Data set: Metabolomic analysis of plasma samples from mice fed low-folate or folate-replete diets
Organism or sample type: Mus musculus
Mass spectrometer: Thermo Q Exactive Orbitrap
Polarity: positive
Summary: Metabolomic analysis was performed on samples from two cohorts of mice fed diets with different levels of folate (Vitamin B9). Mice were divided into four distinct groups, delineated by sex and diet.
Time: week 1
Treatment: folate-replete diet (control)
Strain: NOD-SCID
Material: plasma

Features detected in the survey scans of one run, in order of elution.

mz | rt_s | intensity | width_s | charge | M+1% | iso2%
352.921 | 1196 | 1.7e5 | 38 | - | - | -
186.944 | 1196 | 1.4e5 | 62 | - | - | -
74.096 | 1196 | 1.2e5 | 111 | - | - | -
236.073 | 1197 | 3.3e5 | 58 | - | - | -
113.071 | 1197 | 9.9e4 | 111 | - | - | -
1089.406 | 1620 | 8.7e4 | 2 | - | - | -
1091.539 | 1623 | 8.9e4 | 2 | - | - | -
1089.658 | 1627 | 8.1e4 | 2 | - | - | -
1080.538 | 1628 | 7.8e4 | 2 | - | - | -
1089.783 | 1629 | 7.7e4 | 2 | - | - | -
1082.773 | 1631 | 8.4e4 | 2 | - | - | -
1092.284 | 1631 | 9.4e4 | 2 | - | - | -
1089.657 | 1633 | 8.1e4 | 2 | - | - | -
1076.017 | 1634 | 9.6e4 | 2 | - | - | -
1015.823 | 1634 | 8.7e4 | 3 | - | - | -
1080.069 | 1634 | 7.8e4 | 2 | - | - | -
1089.283 | 1635 | 1.1e5 | 2 | 1 | 32 | -
1091.786 | 1636 | 8.1e4 | 3 | - | - | -
1084.008 | 1638 | 7.8e4 | 2 | - | - | -
1092.286 | 1639 | 9.3e4 | 2 | - | - | -
1061.418 | 1639 | 8.0e4 | 1 | - | - | -
1089.776 | 1642 | 1.2e5 | 2 | - | - | -
1065.920 | 1644 | 7.7e4 | 3 | - | - | -
1066.404 | 1645 | 8.5e4 | 2 | - | - | -
1097.776 | 1645 | 8.8e4 | 2 | - | - | -
1090.157 | 1645 | 9.4e4 | 1 | - | - | -
1090.032 | 1646 | 1.2e5 | 3 | - | - | -
1089.657 | 1646 | 2.3e5 | 3 | - | - | -
1091.408 | 1646 | 1.6e5 | 5 | - | - | -
1015.819 | 1646 | 8.4e4 | 5 | - | - | -
1091.535 | 1647 | 1.7e5 | 6 | 1 | 42 | -
1089.405 | 1648 | 2.5e5 | 5 | - | - | -
1092.408 | 1648 | 9.3e4 | 6 | - | - | -
1089.780 | 1648 | 1.9e5 | 5 | - | - | -
1092.035 | 1648 | 1.8e5 | 5 | - | - | -
1015.314 | 1649 | 1.2e5 | 1 | - | - | -
1072.049 | 1649 | 8.9e4 | 3 | - | - | -
1062.204 | 1649 | 8.2e4 | 2 | - | - | -
1082.554 | 1649 | 1.7e5 | 2 | - | - | -
1089.153 | 1649 | 1.6e5 | 2 | - | - | -
1051.580 | 1649 | 9.6e4 | 2 | - | - | -
1050.555 | 1649 | 7.6e4 | 2 | - | - | -
1017.145 | 1649 | 9.1e4 | 3 | - | - | -
1094.036 | 1649 | 8.5e4 | 3 | - | - | -
1091.282 | 1650 | 1.3e5 | 1 | - | - | -
1075.100 | 1650 | 1.2e5 | 2 | - | - | -
1050.223 | 1650 | 1.1e5 | 3 | - | - | -
1093.581 | 1650 | 1.0e5 | 2 | - | - | -
1068.873 | 1650 | 9.5e4 | 2 | - | - | -
1094.250 | 1650 | 9.0e4 | 3 | - | - | -
1044.622 | 1650 | 8.6e4 | 2 | - | - | -
1094.155 | 1650 | 8.9e4 | 2 | - | - | -
1047.749 | 1650 | 1.0e5 | 4 | - | - | -
1050.634 | 1650 | 9.1e4 | 2 | - | - | -
1090.033 | 1651 | 1.7e5 | 2 | - | - | -
1058.837 | 1651 | 1.2e5 | 3 | 1 | 70 | -
1041.507 | 1651 | 8.7e4 | 2 | - | - | -
1077.947 | 1651 | 8.0e4 | 3 | - | - | -
1079.645 | 1651 | 7.8e4 | 2 | - | - | -
1090.155 | 1652 | 1.3e5 | 3 | - | - | -
1096.784 | 1652 | 8.8e4 | 2 | - | - | -
1091.785 | 1652 | 2.0e5 | 2 | - | - | -
1070.731 | 1652 | 9.9e4 | 3 | - | - | -
1068.979 | 1652 | 1.0e5 | 2 | - | - | -
1013.325 | 1652 | 9.8e4 | 3 | - | - | -
1042.150 | 1652 | 8.4e4 | 2 | - | - | -
1063.160 | 1652 | 8.2e4 | 2 | - | - | -
1089.910 | 1653 | 1.9e5 | 2 | - | - | -
1092.035 | 1653 | 1.5e5 | 6 | 2 | 101 | -
1041.947 | 1653 | 9.9e4 | 2 | 3 | 141 | -
1089.532 | 1653 | 2.5e5 | 18 | - | - | -
1091.287 | 1653 | 1.5e5 | 3 | - | - | -
1085.564 | 1653 | 1.2e5 | 2 | - | - | -
1045.817 | 1653 | 1.0e5 | 2 | - | - | -
1088.637 | 1653 | 7.9e4 | 1 | - | - | -
1089.782 | 1654 | 1.8e5 | 14 | - | - | -
1083.769 | 1654 | 1.3e5 | 2 | - | - | -
1091.167 | 1654 | 1.2e5 | 6 | - | - | -
1061.709 | 1654 | 1.2e5 | 1 | - | - | -
1046.591 | 1654 | 1.0e5 | 2 | - | - | -
1061.225 | 1654 | 9.7e4 | 2 | - | - | -
1015.259 | 1654 | 1.2e5 | 2 | - | - | -
1041.878 | 1654 | 1.2e5 | 2 | - | - | -
1031.147 | 1654 | 9.9e4 | 3 | - | - | -
1087.329 | 1654 | 9.7e4 | 2 | - | - | -
1057.756 | 1654 | 9.2e4 | 2 | - | - | -
1015.485 | 1654 | 8.9e4 | 6 | - | - | -
1072.289 | 1654 | 1.5e5 | 3 | - | - | -
1042.217 | 1654 | 1.0e5 | 3 | - | - | -
1053.105 | 1654 | 1.0e5 | 3 | - | - | -
1044.744 | 1654 | 9.7e4 | 2 | - | - | -
1073.940 | 1654 | 9.2e4 | 2 | - | - | -
1030.702 | 1655 | 9.6e4 | 3 | - | - | -
1089.280 | 1655 | 1.9e5 | 7 | - | - | -
1097.409 | 1655 | 1.5e5 | 2 | - | - | -
1063.453 | 1655 | 1.2e5 | 2 | - | - | -
1068.057 | 1655 | 1.1e5 | 3 | - | - | -
1090.086 | 1655 | 1.1e5 | 2 | - | - | -
1042.416 | 1655 | 8.2e4 | 1 | - | - | -
1051.672 | 1656 | 1.0e5 | 1 | - | - | -
